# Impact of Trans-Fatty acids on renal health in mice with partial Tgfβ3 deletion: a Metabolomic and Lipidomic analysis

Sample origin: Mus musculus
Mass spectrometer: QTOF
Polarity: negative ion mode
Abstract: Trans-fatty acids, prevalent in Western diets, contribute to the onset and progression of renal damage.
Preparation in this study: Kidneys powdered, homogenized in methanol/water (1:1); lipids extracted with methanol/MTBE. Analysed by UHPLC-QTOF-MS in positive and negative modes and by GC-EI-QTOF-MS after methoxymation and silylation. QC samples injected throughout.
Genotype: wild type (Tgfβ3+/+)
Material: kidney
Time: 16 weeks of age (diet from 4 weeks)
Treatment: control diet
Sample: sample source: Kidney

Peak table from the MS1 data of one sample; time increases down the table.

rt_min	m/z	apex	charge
25.79	533.021	1.2e3	-
25.79	447.974	1.2e3	-
25.79	181.926	1.2e3	-
25.79	756.743	1.1e3	-
25.79	804.070	1.0e3	-
25.81	792.951	1.1e3	-
25.83	254.936	2.4e3	-
25.83	306.910	1.9e3	-
25.83	459.001	1.6e3	-
25.83	814.098	1.2e3	1
25.83	470.840	1.1e3	-
25.84	488.830	2.2e3	-
25.84	233.940	1.2e3	-
25.84	888.117	1.1e3	-
25.86	128.932	1.2e3	-
25.88	900.948	1.3e3	-
25.88	330.897	1.0e3	-
25.89	384.935	1.1e3	-
25.91	392.884	1.2e3	-
25.91	341.109	1.1e3	-
25.93	172.880	1.3e3	-
25.94	850.951	1.4e3	-
25.96	842.948	1.1e3	-
25.96	233.946	1.1e3	-
25.98	99.946	3.1e3	-
25.98	254.986	1.5e3	-
25.98	738.950	1.4e3	-
25.98	562.970	1.3e3	-
25.98	72.938	1.1e3	-
25.98	624.961	1.1e3	-
25.99	102.975	3.0e3	-
25.99	173.909	1.4e3	-
25.99	676.966	1.2e3	-
25.99	738.764	1.1e3	-
25.99	576.973	1.1e3	-
25.99	262.910	1.0e3	-
26.01	84.939	1.2e3	-
26.01	393.172	1.2e3	-
26.04	443.830	3.6e3	-
26.04	560.977	1.1e3	-
26.06	266.151	1.4e3	-
26.09	182.898	2.3e3	-
26.09	874.941	1.2e3	-
26.09	756.957	1.0e3	-
26.11	376.928	1.0e3	-
26.13	87.961	1.1e3	-
26.14	170.911	1.7e3	-
26.14	148.945	1.2e3	-
26.18	225.915	1.3e3	-
26.18	84.938	1.2e3	-
26.18	262.911	1.0e3	-
26.19	301.931	1.2e3	-
26.19	533.020	1.2e3	-
26.19	260.864	1.1e3	-
26.21	355.029	1.3e3	-
26.21	804.069	1.2e3	-
26.23	328.956	1.9e3	-
26.23	233.945	1.4e3	-
26.23	181.926	1.3e3	-
26.23	200.986	1.1e3	-
26.23	219.870	1.1e3	-
26.23	681.058	1.0e3	-
26.24	256.934	1.6e3	-
26.24	208.983	1.3e3	-
26.24	229.917	1.1e3	-
26.26	447.974	1.5e3	-
26.26	439.813	1.3e3	-
26.26	460.000	1.1e3	-
26.26	393.171	1.1e3	-
26.26	412.997	1.1e3	-
26.26	416.847	1.1e3	-
26.28	950.945	1.2e3	-
26.28	494.870	1.1e3	-
26.28	521.991	1.0e3	-
26.31	116.986	1.2e3	-
26.31	334.869	1.1e3	-
26.33	121.029	1.1e3	-
26.33	842.948	1.1e3	-
26.33	84.939	1.1e3	-
26.34	474.980	1.1e3	-
26.36	788.946	1.4e3	-
26.36	233.941	1.3e3	-
26.36	512.973	1.3e3	-
26.36	157.931	1.2e3	-
26.36	248.937	1.2e3	-
26.36	473.284	1.1e3	-
26.38	305.865	2.1e3	-
26.38	117.936	1.5e3	-
26.38	670.779	1.1e3	-
26.39	205.985	1.2e3	-
26.41	91.022	1.4e3	-
26.41	510.982	1.1e3	-
26.43	188.946	2.1e3	-
26.43	781.953	1.7e3	-
26.43	137.873	1.4e3	-
26.43	70.999	1.4e3	-
26.43	184.921	1.2e3	-
26.44	98.939	1.7e3	-
26.44	173.909	1.5e3	-
26.44	591.769	1.2e3	-
